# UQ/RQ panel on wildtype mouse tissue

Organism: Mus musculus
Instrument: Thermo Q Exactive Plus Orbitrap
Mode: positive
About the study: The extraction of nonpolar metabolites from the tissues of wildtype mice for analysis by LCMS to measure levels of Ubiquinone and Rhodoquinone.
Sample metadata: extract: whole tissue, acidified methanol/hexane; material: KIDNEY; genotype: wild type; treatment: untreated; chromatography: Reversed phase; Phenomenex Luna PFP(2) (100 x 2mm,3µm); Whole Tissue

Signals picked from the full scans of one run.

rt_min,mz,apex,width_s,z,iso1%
4.98,782.696,1.7e4,12,-,-
4.98,678.644,1.5e4,6,-,-
4.99,932.815,5.6e4,7,-,-
4.99,882.686,4.9e4,5,-,-
4.99,835.744,4.4e4,6,-,-
4.99,880.776,4.3e4,10,-,-
4.99,864.653,3.6e4,8,-,-
4.99,929.734,3.6e4,6,-,-
4.99,631.115,3.2e4,4,1,62
4.99,931.668,2.9e4,6,-,-
4.99,748.556,2.4e4,4,-,-
4.99,666.645,2.3e4,6,-,-
4.99,809.733,2.2e4,4,-,-
4.99,956.776,2.0e4,13,-,-
5.00,898.752,4.6e4,17,-,-
5.00,953.737,4.4e4,9,-,-
5.00,890.697,4.3e4,6,-,-
5.00,948.791,4.0e4,4,-,-
5.00,903.741,3.6e4,8,-,-
5.00,876.768,3.4e4,7,-,-
5.00,955.744,3.2e4,6,-,-
5.00,949.812,2.8e4,3,1,83
5.00,647.561,2.3e4,4,-,-
5.00,622.536,1.7e4,6,-,-
5.00,677.481,1.6e4,5,-,-
5.01,642.605,5.7e4,5,1,48
5.01,928.743,5.5e4,14,-,-
5.01,881.650,5.2e4,7,-,-
5.01,621.545,4.7e4,6,-,-
5.01,902.724,4.7e4,9,-,-
5.01,837.654,4.6e4,7,1,66
5.01,787.581,3.9e4,4,-,-
5.01,874.761,3.6e4,4,-,-
5.01,969.736,3.5e4,11,-,-
5.01,664.671,3.4e4,4,1,52
5.01,788.620,2.6e4,6,-,-
5.01,945.734,2.6e4,12,-,-
5.01,826.159,2.1e4,4,-,-
5.01,781.692,1.7e4,10,-,-
5.01,762.565,1.6e4,4,-,-
5.01,784.657,1.6e4,3,-,-
5.02,916.701,5.3e4,18,-,-
5.02,901.710,5.1e4,16,-,-
5.02,925.698,4.7e4,6,-,-
5.02,879.741,4.3e4,4,-,-
5.02,811.645,4.1e4,3,1,81
5.02,806.695,3.8e4,4,-,-
5.02,964.796,3.3e4,2,-,-
5.02,807.711,2.2e4,10,-,-
5.02,963.793,2.1e4,8,-,-
5.02,750.700,1.5e4,10,-,-
5.03,674.632,4.9e4,5,1,62
5.03,856.685,3.7e4,6,-,-
5.03,931.773,3.3e4,4,-,-
5.03,903.750,3.2e4,17,-,-
5.03,962.771,3.0e4,26,-,-
5.03,768.678,2.7e4,5,-,-
5.03,769.689,2.4e4,2,-,-
5.03,952.724,2.1e4,6,-,-
5.04,855.684,3.8e4,3,-,-
5.04,732.677,2.6e4,5,1,56
5.04,855.178,2.1e4,6,-,-
5.04,689.526,2.1e4,10,-,-
5.04,809.712,2.1e4,7,-,-
5.04,966.806,1.9e4,5,-,-
5.04,834.226,1.9e4,4,1,75
5.04,834.603,1.8e4,3,-,-
5.05,942.721,5.0e4,7,-,-
5.05,694.597,3.5e4,3,1,47
5.05,716.542,3.2e4,15,1,45
5.05,715.526,3.1e4,4,-,-
5.05,835.579,2.9e4,4,-,-
5.05,673.535,2.0e4,3,-,-
5.05,672.623,1.5e4,10,-,-
5.06,814.675,5.5e4,4,-,-
5.06,795.628,4.2e4,3,-,-
5.06,645.504,2.3e4,17,-,-
5.06,656.526,1.6e4,7,-,-
5.07,980.278,4.8e4,32,1,95
5.07,819.598,2.7e4,4,-,-
5.07,884.197,2.4e4,4,-,-
5.07,947.755,1.7e4,9,-,-
5.08,967.729,3.5e4,4,1,72
5.08,961.750,3.1e4,17,-,-
5.08,702.536,2.6e4,21,-,-
5.08,960.753,2.4e4,4,-,-
5.08,664.658,2.3e4,6,-,-
5.08,984.276,1.7e4,34,-,-
5.08,629.500,1.7e4,25,-,-
5.09,899.743,3.8e4,4,-,-
5.09,877.729,3.2e4,7,-,-
5.09,848.777,2.6e4,9,-,-
5.09,959.694,2.4e4,6,-,-
5.09,810.559,2.3e4,17,-,-
5.09,753.525,2.1e4,17,-,-
5.09,724.521,2.0e4,8,-,-
5.09,785.619,1.8e4,4,-,-
5.09,790.718,1.6e4,10,-,-
5.10,742.517,3.5e4,3,-,-
5.10,751.548,3.2e4,6,-,-
5.10,820.728,2.8e4,15,-,-
5.10,732.548,2.6e4,15,1,61
5.10,873.753,2.5e4,7,-,-
5.10,743.531,2.3e4,6,-,-
5.10,757.563,1.9e4,4,-,-
5.10,774.578,1.9e4,15,-,-
5.10,777.580,1.6e4,10,-,-
5.10,649.451,1.6e4,14,-,-
5.11,874.771,3.5e4,7,1,41
5.11,644.601,3.4e4,6,1,39
5.11,731.568,2.2e4,7,-,-
5.11,963.792,2.2e4,4,-,-
5.11,762.677,2.2e4,5,-,-
5.11,806.705,2.2e4,4,-,-
5.11,635.561,2.1e4,6,-,-
5.11,822.745,1.9e4,10,-,-
5.12,832.708,5.3e4,4,-,-
5.12,736.651,4.8e4,3,1,41
5.12,752.517,4.7e4,126,-,-
5.12,816.679,3.6e4,10,-,-
5.12,846.745,3.5e4,14,-,-
5.12,750.532,3.4e4,17,-,-
5.12,811.717,2.4e4,6,-,-
5.12,913.220,2.4e4,5,-,-
5.12,767.531,2.1e4,10,-,-
5.12,819.720,1.6e4,6,-,-
5.12,748.698,1.6e4,18,-,-
5.13,931.666,4.6e4,3,-,-
5.13,668.656,3.3e4,6,-,-
5.13,830.682,3.1e4,7,-,-
5.13,688.653,3.0e4,4,1,71
5.13,728.569,2.4e4,6,-,-
5.13,778.659,2.4e4,3,-,-
5.13,833.728,2.1e4,9,-,-
5.13,932.798,2.0e4,3,-,-
5.13,777.578,1.8e4,34,-,-
5.13,749.547,1.6e4,6,-,-
5.13,669.650,1.5e4,7,-,-
5.14,635.457,3.3e4,7,-,-
5.14,744.586,3.1e4,3,-,-
5.14,748.554,2.4e4,7,-,-
5.14,727.567,2.1e4,3,-,-
5.14,942.241,2.1e4,4,-,-
5.14,987.668,1.9e4,3,-,-
5.14,965.816,1.9e4,4,-,-
5.14,804.674,1.8e4,4,-,-
5.16,771.528,2.0e4,6,-,-
5.17,710.627,5.5e4,6,1,41
5.17,817.675,1.6e4,4,-,-
5.18,845.739,3.1e4,15,-,-
5.18,956.791,2.9e4,6,-,-
5.18,826.682,2.5e4,10,-,-
5.18,844.703,2.5e4,6,-,-
5.18,997.730,2.4e4,2,-,-
5.18,964.819,2.3e4,9,-,-
5.18,831.654,1.9e4,4,-,-
5.18,792.745,1.8e4,4,-,-
5.18,796.544,1.7e4,13,-,-
5.19,656.594,4.7e4,5,1,53
5.19,801.714,3.1e4,7,-,-
5.19,852.739,2.1e4,3,-,-
5.19,800.666,1.8e4,2,-,-
5.19,755.671,1.6e4,7,-,-
5.20,898.767,4.4e4,7,-,-
5.20,856.681,4.0e4,6,-,-
5.20,955.757,3.4e4,7,-,-
5.20,677.504,3.0e4,4,-,-
5.20,615.490,2.7e4,11,-,-
5.20,958.798,2.6e4,12,-,-
5.21,934.811,3.3e4,4,-,-
5.21,668.636,2.4e4,3,-,-
5.21,617.500,1.6e4,7,-,-
5.22,858.706,4.8e4,7,-,-
5.22,929.751,4.6e4,10,-,-
5.22,971.761,3.5e4,6,-,-
5.22,859.743,2.7e4,3,-,-
5.23,801.706,2.1e4,5,-,-
5.23,950.805,1.9e4,18,-,-
5.24,982.277,4.4e4,34,-,-
5.24,794.696,3.2e4,5,1,59
5.24,773.430,2.5e4,7,-,-
5.24,768.681,2.5e4,5,-,-
5.24,600.607,1.8e4,63,-,-
5.25,924.764,5.4e4,15,-,-
5.25,644.620,4.4e4,6,1,45
5.25,953.725,3.6e4,5,-,-
5.25,611.619,2.8e4,6,-,-
5.25,799.649,2.8e4,6,-,-
5.25,649.440,1.9e4,30,-,-
5.25,769.560,1.6e4,16,-,-
5.26,964.693,4.9e4,3,-,-
5.26,746.559,1.7e4,25,-,-
5.26,748.543,1.6e4,5,-,-
5.27,900.779,4.3e4,7,-,-
5.27,926.767,3.2e4,9,-,-
5.27,620.632,3.2e4,2,1,32
5.27,983.278,2.7e4,33,-,-
5.27,655.600,2.2e4,6,-,-
5.27,722.636,1.9e4,4,-,-
5.27,662.643,1.8e4,7,-,-
5.27,816.701,1.8e4,9,-,-
5.28,633.640,2.0e4,2,-,-
5.28,678.676,1.9e4,11,-,-
5.28,734.708,1.7e4,6,-,-
5.28,701.560,1.5e4,2,-,-
5.29,809.588,2.8e4,6,-,-
5.29,717.556,1.9e4,20,-,-
5.29,726.461,1.7e4,18,-,-
5.29,938.290,1.6e4,4,-,-
5.29,803.717,1.5e4,8,-,-
5.30,788.684,5.5e4,4,-,-
5.30,930.783,4.4e4,4,-,-
5.30,762.668,3.9e4,6,1,56
5.30,700.555,1.7e4,22,-,-
5.31,873.765,5.5e4,12,-,-
5.31,941.778,5.4e4,4,-,-
5.31,879.741,5.1e4,9,-,-
5.31,878.747,3.8e4,6,-,-
5.31,822.733,3.4e4,10,-,-
5.31,994.802,3.3e4,4,-,-
5.31,962.783,3.2e4,7,-,-
5.31,783.572,2.7e4,7,-,-
5.31,686.544,2.6e4,12,-,-
5.31,964.835,2.4e4,3,1,86
5.31,835.600,2.1e4,12,1,60
5.31,704.520,1.9e4,9,-,-
5.31,819.641,1.8e4,4,-,-
5.31,831.755,1.8e4,6,-,-
5.31,659.510,1.6e4,49,-,-
5.31,719.546,1.6e4,6,-,-
5.32,853.715,5.4e4,5,-,-
5.32,642.515,3.1e4,53,-,-
5.32,934.702,3.1e4,14,-,-
5.32,821.733,2.8e4,7,-,-
5.32,776.568,2.3e4,27,-,-
5.32,764.684,1.8e4,7,-,-
5.33,656.524,1.6e4,8,-,-
5.34,635.462,3.7e4,272,-,-
5.34,817.699,3.5e4,9,1,63
5.34,835.584,2.6e4,6,-,-
5.34,812.734,2.3e4,7,-,-
5.34,823.734,2.1e4,9,-,-
5.34,705.132,1.7e4,4,-,-
5.35,736.652,5.3e4,5,1,52
5.35,757.573,4.7e4,5,1,61
5.35,899.765,4.4e4,4,-,-
5.35,741.599,3.9e4,6,1,38
5.35,632.548,3.8e4,7,-,-
5.35,773.447,2.9e4,18,-,-
5.35,949.682,2.8e4,4,-,-
5.35,761.586,2.1e4,7,-,-
5.35,792.560,1.7e4,2,-,-
5.35,673.522,1.7e4,26,-,-
5.35,648.627,1.5e4,10,-,-
5.36,715.585,4.9e4,4,-,-
5.36,832.710,3.5e4,4,-,-
5.36,953.691,3.0e4,11,-,-
5.37,731.571,5.3e4,4,-,-
5.37,806.693,3.6e4,6,1,60
5.37,899.743,3.6e4,4,-,-
5.37,702.521,2.3e4,4,-,-
5.37,957.804,1.5e4,6,-,-
5.38,905.774,4.7e4,11,-,-
5.38,963.678,4.1e4,6,-,-
5.38,647.467,1.8e4,5,-,-
5.39,614.488,4.6e4,62,-,-
5.39,615.497,3.0e4,12,-,-
5.39,613.486,3.0e4,5,-,-
5.39,931.801,2.7e4,17,-,-
5.39,951.668,2.5e4,4,-,-
5.39,661.498,2.4e4,9,-,-
5.39,764.535,2.2e4,36,-,-
5.39,705.520,1.6e4,20,-,-
5.39,619.430,1.6e4,5,-,-
5.40,738.516,2.7e4,20,-,-
5.40,958.825,2.2e4,9,-,-
5.40,658.634,2.0e4,6,1,64
5.40,774.576,1.9e4,22,-,-
5.40,876.775,1.7e4,6,-,-
5.40,680.668,1.7e4,9,-,-
5.41,666.697,3.8e4,13,-,-
5.41,994.802,3.3e4,4,1,83
5.41,686.421,3.0e4,9,-,-
5.41,773.429,2.3e4,3,-,-
5.41,655.381,2.1e4,84,-,-
5.41,796.544,1.6e4,6,-,-
5.41,996.823,1.6e4,7,1,60
5.43,973.723,5.7e4,5,-,-
5.43,848.759,2.7e4,5,-,-
5.43,955.651,2.5e4,6,-,-
5.43,975.730,2.4e4,4,-,-
5.43,686.437,2.3e4,6,-,-
5.43,816.679,2.0e4,7,-,-
5.43,929.770,1.5e4,5,-,-
5.44,608.638,2.7e4,4,1,39
5.44,617.500,2.2e4,12,-,-
5.44,760.583,2.2e4,4,-,-
5.45,600.469,4.1e4,30,-,-
5.45,824.595,3.5e4,5,1,51
5.45,672.629,3.2e4,8,1,47
5.45,861.615,3.1e4,10,-,-
5.45,660.494,2.9e4,189,-,-
5.45,981.657,2.7e4,7,1,66
5.45,775.575,1.9e4,36,-,-
5.45,773.444,1.7e4,6,-,-
5.46,737.548,5.1e4,61,-,-
5.46,977.710,2.2e4,12,-,-
5.46,744.559,2.2e4,22,-,-
5.46,983.675,1.8e4,6,-,-
5.46,786.596,1.5e4,6,-,-
5.47,722.486,4.6e4,4,-,-
5.47,852.752,2.7e4,5,-,-
5.47,952.742,2.4e4,7,-,-
5.47,669.420,2.3e4,43,-,-
5.47,810.715,1.9e4,9,1,77
5.47,787.622,1.8e4,5,-,-
5.48,930.796,5.3e4,12,-,-
5.48,750.525,2.4e4,38,-,-
5.48,777.570,1.9e4,10,-,-
5.48,791.550,1.8e4,27,-,-
5.49,928.775,2.8e4,11,-,-
5.49,948.795,2.1e4,5,-,-
5.49,611.616,2.0e4,36,-,-
5.49,696.656,1.7e4,28,-,-
5.49,790.561,1.6e4,19,-,-
5.50,972.793,3.9e4,9,1,62
5.50,853.747,3.5e4,6,1,72
5.50,748.550,2.1e4,34,-,-
5.51,902.794,4.7e4,4,-,-
5.51,860.719,2.3e4,4,-,-
5.52,953.701,2.3e4,10,-,-
5.55,645.499,2.5e4,31,-,-
5.55,661.505,2.0e4,10,-,-
5.55,717.433,1.9e4,6,1,72
5.55,762.554,1.5e4,16,-,-
5.56,855.728,3.8e4,9,-,-
5.56,616.466,3.3e4,302,-,-
5.56,716.433,1.6e4,4,-,-
5.57,811.617,4.3e4,5,-,-
5.57,819.602,2.5e4,5,-,-
5.57,787.613,2.4e4,18,-,-
5.58,865.648,4.8e4,7,-,-
5.58,957.665,4.1e4,18,1,60
5.58,851.744,3.3e4,10,-,-
5.59,838.627,5.3e4,7,-,-
5.59,785.604,4.2e4,5,1,76
5.59,931.651,3.6e4,15,1,41
5.59,976.729,3.0e4,6,-,-
5.59,769.647,2.0e4,4,-,-
5.59,792.721,1.7e4,5,-,-
5.59,905.656,1.5e4,6,-,-
5.60,975.739,5.1e4,6,1,72
5.60,817.723,4.7e4,8,1,41
5.60,764.680,4.2e4,7,1,51
5.60,839.648,2.9e4,4,-,-
5.60,991.718,2.8e4,6,1,76
5.60,934.680,1.6e4,4,-,-
5.61,850.762,4.0e4,14,-,-
5.61,810.552,2.5e4,45,-,-
5.62,831.754,2.2e4,5,-,-
5.62,853.742,1.9e4,6,-,-
5.63,610.614,3.8e4,6,-,-
5.63,849.774,3.2e4,6,-,-
5.63,760.588,2.5e4,53,-,-
5.63,753.528,1.8e4,7,-,-
5.63,809.596,1.6e4,12,-,-
5.63,964.799,1.6e4,7,-,-
5.64,906.769,4.1e4,4,-,-
5.64,834.724,4.0e4,6,1,58
5.64,688.525,3.5e4,269,-,-
5.64,860.748,2.8e4,6,-,-
5.64,928.712,2.2e4,7,-,-
5.65,940.760,5.3e4,12,-,-
5.65,942.829,4.0e4,7,-,-
5.65,840.762,3.4e4,6,-,-
5.65,652.663,2.4e4,2,1,34
5.65,666.458,1.6e4,12,-,-
5.66,953.726,3.4e4,9,-,-
5.66,764.532,2.2e4,11,-,-
5.66,908.692,1.9e4,5,-,-
5.67,610.628,4.2e4,18,-,-
5.67,621.443,3.5e4,11,1,20
5.67,716.553,2.9e4,257,-,-
5.67,808.728,2.1e4,4,1,35
5.67,765.529,1.9e4,23,-,-
5.67,813.638,1.9e4,4,-,-
5.68,767.533,2.0e4,40,-,-
5.68,619.528,1.9e4,7,1,46
5.68,643.516,1.8e4,47,-,-
5.69,932.815,3.4e4,6,-,-
5.69,652.656,1.9e4,7,-,-
5.70,617.520,2.9e4,7,-,-
5.70,960.840,1.9e4,6,-,-
5.71,863.761,4.7e4,5,-,-
5.71,972.823,4.3e4,9,1,73
5.71,977.753,2.4e4,14,1,70
5.71,746.562,1.6e4,9,-,-
5.72,993.718,2.3e4,11,-,-
5.72,623.505,2.0e4,14,-,-
5.72,930.795,1.8e4,4,-,-
